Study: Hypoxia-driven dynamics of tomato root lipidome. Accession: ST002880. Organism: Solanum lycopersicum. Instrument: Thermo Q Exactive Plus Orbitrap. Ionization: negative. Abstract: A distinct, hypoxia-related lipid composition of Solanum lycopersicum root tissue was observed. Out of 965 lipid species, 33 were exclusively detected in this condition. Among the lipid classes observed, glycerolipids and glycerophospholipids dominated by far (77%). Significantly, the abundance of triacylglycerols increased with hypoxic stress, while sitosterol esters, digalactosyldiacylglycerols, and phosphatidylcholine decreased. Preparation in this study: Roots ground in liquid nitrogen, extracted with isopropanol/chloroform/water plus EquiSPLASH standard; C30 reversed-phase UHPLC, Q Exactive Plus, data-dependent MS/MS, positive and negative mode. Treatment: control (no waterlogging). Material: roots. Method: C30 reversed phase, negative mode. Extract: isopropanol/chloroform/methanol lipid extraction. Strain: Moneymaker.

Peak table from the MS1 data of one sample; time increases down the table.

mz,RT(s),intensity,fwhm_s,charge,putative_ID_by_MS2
200.8582,1373,5.9e5,23,-,
226.9780,1378,1.1e6,25,-,
871.6669,1385,9.7e5,8,1,
857.6512,1389,1.5e6,9,1,
845.6514,1389,6.5e5,10,1,
113.9875,1401,6.3e5,33,-,
117.9350,1402,8.8e5,9,-,
115.9193,1402,1.0e7,29,1,
144.9222,1402,8.5e6,29,1,
116.9271,1402,6.4e6,30,-,
132.9222,1402,3.7e6,30,-,
212.9103,1402,2.4e6,15,-,
100.9321,1402,2.4e6,25,-,
258.9007,1402,1.3e6,12,-,
116.9195,1402,1.2e6,22,1,
145.9225,1402,9.5e5,29,1,
226.9781,1402,7.9e5,11,1,
117.9350,1405,9.0e5,6,-,
840.6488,1411,1.5e6,8,1,PE 43:2; C48H92NO8P [M-H]-
117.9349,1413,6.3e5,2,-,
116.9196,1416,9.6e5,2,-,
117.9349,1416,6.8e5,4,-,
158.9744,1419,1.3e7,31,-,
159.9746,1419,1.4e6,31,-,
226.9780,1419,8.1e5,11,1,
156.9800,1419,6.6e5,31,-,
117.9349,1420,7.9e5,6,-,
859.6669,1429,2.0e6,7,1,
115.9193,1437,7.4e6,26,1,
132.9222,1437,2.7e6,27,-,
100.9322,1437,1.7e6,23,-,
117.9350,1437,6.7e5,26,-,
226.9781,1438,8.8e5,21,-,
112.9842,1441,2.8e7,28,1,
145.9225,1441,6.9e5,25,1,
144.9223,1442,5.9e6,25,-,
212.9103,1444,2.4e6,25,-,
258.9007,1444,1.3e6,23,-,
116.9195,1444,8.4e5,26,-,
134.8934,1455,5.8e5,8,-,
873.6828,1463,6.5e5,7,1,
854.6646,1463,1.7e6,6,1,
226.9781,1473,5.8e5,24,1,
117.9350,1484,6.5e5,20,-,
144.9223,1494,8.1e6,70,-,
100.9322,1494,1.9e6,38,-,
116.9195,1494,9.5e5,84,-,
117.9350,1494,8.2e5,10,-,
115.9193,1496,8.3e6,131,-,
132.9222,1496,3.5e6,52,-,
145.9225,1498,9.7e5,70,1,
134.8934,1503,1.9e6,24,-,
136.8904,1503,6.5e5,13,-,
100.9322,1511,1.5e6,9,-,
258.9008,1511,1.3e6,70,-,
134.8934,1517,9.5e5,8,-,
113.9875,1533,6.4e5,6,-,
134.8934,1534,1.1e6,23,-,
159.9746,1547,1.1e6,252,-,
134.8934,1549,9.5e5,6,-,
116.9196,1550,6.6e5,5,-,
248.9602,1554,1.2e6,11,-,
134.8934,1566,1.1e6,18,-,
669.6195,1575,6.9e5,6,1,
113.9875,1579,7.0e5,102,-,
134.8934,1580,1.0e6,11,-,
100.9321,1584,1.8e6,116,-,
134.8934,1584,8.2e5,17,-,
248.9603,1593,2.2e6,10,1,
271.0160,1593,8.7e5,11,1,
197.9625,1593,7.2e5,10,-,
941.7452,1598,1.2e6,5,1,
134.8934,1604,9.9e5,14,-,
941.7452,1613,6.2e5,5,1,
134.8934,1618,9.0e5,21,-,
116.9195,1618,7.5e5,9,-,
117.9350,1618,6.9e5,221,-,
697.6506,1620,1.4e6,5,1,
955.7608,1622,6.8e5,7,1,
248.9602,1623,3.0e6,10,1,
197.9625,1623,7.8e5,7,1,
943.7609,1628,6.4e5,5,1,
969.7765,1642,1.0e6,6,1,
113.9875,1644,6.2e5,7,-,
134.8934,1650,8.2e5,15,-,
725.6821,1658,8.8e5,7,1,
113.9875,1658,7.0e5,122,-,
116.9195,1659,6.4e5,15,-,
100.9321,1675,1.6e6,53,-,
116.9195,1675,7.5e5,36,-,
134.8934,1692,8.7e5,10,-,
248.9602,1693,4.8e6,633,1,
212.9103,1693,4.5e6,147,-,
280.8983,1693,9.6e5,51,-,
197.9625,1695,1.7e6,73,-,
294.9503,1695,1.5e6,30,1,
116.9195,1700,6.5e5,114,-,
134.8934,1713,9.7e5,25,-,
134.8934,1734,1.0e6,15,-,
134.8934,1763,1.1e6,12,-,
113.9875,1801,6.2e5,39,-,
210.8484,1822,6.6e5,142,-,
209.8493,1824,5.9e5,150,-,
212.8491,1826,9.1e5,157,-,
113.9875,1827,6.7e5,31,-,
226.9781,1838,5.1e6,653,-,
199.8043,1838,5.9e5,96,-,
197.8073,1843,1.2e6,89,1,
195.8102,1849,9.5e5,89,-,
134.8934,1860,6.8e5,61,-,
100.9322,1892,7.9e5,44,-,
113.9875,1892,6.9e5,56,-,
271.0160,1901,1.8e6,632,-,
113.9875,1903,7.5e5,18,-,
113.9875,1921,7.2e5,14,-,
134.8934,1921,6.4e5,47,-,
100.9322,1959,7.8e5,52,-,
113.9875,1961,7.8e5,82,-,
100.9322,1986,8.0e5,30,-,
113.9875,2016,7.6e5,19,-,
100.9322,2035,7.0e5,11,-,
113.9875,2053,7.6e5,24,-,
113.9875,2056,8.1e5,6,-,
113.9875,2062,7.9e5,9,-,
100.9322,2062,7.5e5,51,-,
113.9875,2076,7.8e5,28,-,
113.9875,2105,7.5e5,8,-,
113.9875,2108,7.4e5,4,-,
113.9875,2128,7.7e5,19,-,
100.9322,2147,7.0e5,11,-,
113.9875,2154,7.7e5,15,-,
100.9322,2159,7.1e5,22,-,
112.9842,2177,3.6e7,792,1,
100.9322,2179,6.7e5,14,-,
100.9321,2188,6.4e5,5,-,
100.9321,2196,6.7e5,9,-,
100.9322,2201,6.7e5,4,-,
113.9875,2202,7.9e5,26,-,
100.9321,2208,6.5e5,5,-,
100.9321,2214,6.9e5,7,-,
113.9875,2215,7.4e5,13,-,
113.9875,2221,7.8e5,4,-,
100.9321,2221,7.0e5,16,-,
113.9875,2230,7.6e5,3,-,
113.9875,2234,7.4e5,6,-,
100.9321,2240,6.5e5,20,-,
113.9875,2244,7.8e5,10,-,
113.9875,2249,7.8e5,3,-,
113.9875,2253,7.9e5,9,-,
113.9875,2264,7.5e5,10,-,
100.9322,2275,6.7e5,16,-,
384.9354,2275,6.3e5,387,-,
113.9875,2279,7.9e5,13,-,
100.9321,2298,6.8e5,11,-,
113.9875,2298,8.1e5,9,-,
236.9299,2302,6.6e5,9,1,
113.9875,2303,6.8e5,7,-,
316.9478,2303,6.3e5,6,-,
180.9722,2305,2.1e6,7,1,
117.9349,2305,1.1e6,7,-,
116.9271,2307,1.2e7,8,-,
114.9327,2307,6.6e5,11,-,
222.8777,2310,1.3e6,11,1,
117.9349,2310,1.0e6,18,-,
220.8770,2310,9.1e5,16,-,
219.8781,2310,8.9e5,11,-,
216.8791,2310,7.9e5,16,-,
116.9271,2313,1.1e7,76,-,
160.9173,2313,9.1e5,26,-,
231.9313,2313,6.6e5,39,-,
132.9222,2318,5.5e6,78,-,
142.9278,2318,8.0e5,42,-,
133.9223,2318,6.1e5,41,-,
100.9321,2319,3.5e6,19,-,
258.9007,2319,2.6e6,57,-,
149.9357,2319,1.2e6,62,1,
113.9249,2319,7.9e5,20,-,
200.8582,2326,1.3e6,55,-,
117.9349,2332,7.2e5,19,-,
100.9321,2337,3.1e6,12,-,
142.9278,2352,7.6e5,18,-,
113.9249,2352,7.3e5,9,-,
134.8934,2358,7.0e5,13,-,
134.8934,2364,6.0e5,9,-,
113.9248,2371,6.6e5,13,-,
149.9357,2379,8.6e5,24,-,
113.9248,2383,6.2e5,9,-,
100.9321,2391,2.5e6,4,-,
113.9249,2395,6.3e5,9,-,
100.9321,2396,2.6e6,10,-,
142.9278,2402,6.9e5,26,-,
113.9248,2402,6.3e5,12,-,
132.9222,2415,4.2e6,38,-,
113.9248,2415,5.9e5,6,-,
113.9248,2419,6.1e5,7,-,
142.9278,2425,7.0e5,19,-,
113.9249,2443,6.5e5,21,-,
100.9321,2445,2.4e6,8,-,
142.9278,2445,6.6e5,2,-,
100.9321,2454,2.5e6,8,-,
